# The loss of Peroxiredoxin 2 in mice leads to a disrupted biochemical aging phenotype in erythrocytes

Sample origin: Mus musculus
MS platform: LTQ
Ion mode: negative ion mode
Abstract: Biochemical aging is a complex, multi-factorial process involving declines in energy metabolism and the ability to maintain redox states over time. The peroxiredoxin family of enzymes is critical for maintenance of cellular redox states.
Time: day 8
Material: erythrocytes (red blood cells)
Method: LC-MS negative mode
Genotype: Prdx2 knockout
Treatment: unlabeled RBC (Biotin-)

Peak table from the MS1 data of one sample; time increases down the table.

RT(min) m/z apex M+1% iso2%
5.43 274.2 6.4e3 - -
5.43 607.1 6.0e3 - -
5.43 174.1 5.7e3 - -
5.43 514.4 5.2e3 - -
5.43 632.4 4.5e3 - -
5.43 829.5 4.1e3 - -
5.43 895.1 3.9e3 - -
5.43 430.3 3.2e3 - -
5.43 273.3 3.2e3 - -
5.43 906.8 3.1e3 - -
5.43 813.3 2.0e3 - -
5.43 605.2 1.7e3 - -
5.43 393.4 6.4e3 - -
5.43 582.8 5.5e3 - -
5.43 701.5 4.9e3 - -
5.43 478.5 4.6e3 - -
5.43 533.2 4.2e3 - -
5.43 472.3 4.2e3 - -
5.43 432.3 3.3e3 - -
5.44 407.0 1.1e4 - -
5.44 457.3 9.6e3 - -
5.44 141.1 8.9e3 - -
5.44 842.2 8.2e3 - -
5.44 420.0 6.7e3 - -
5.44 666.7 5.4e3 - -
5.44 872.5 4.5e3 - -
5.44 435.2 3.5e3 - -
5.44 154.4 3.3e3 - -
5.44 160.2 3.0e3 - -
5.45 321.4 6.0e3 - -
5.45 361.2 4.8e3 - -
5.45 194.2 4.3e3 - -
5.45 496.3 1.4e4 - -
5.45 461.4 1.3e4 - -
5.45 358.9 1.1e4 - -
5.45 793.6 7.6e3 - -
5.45 144.3 5.9e3 - -
5.45 696.6 4.3e3 - -
5.45 775.3 2.9e3 - -
5.45 674.7 2.6e3 - -
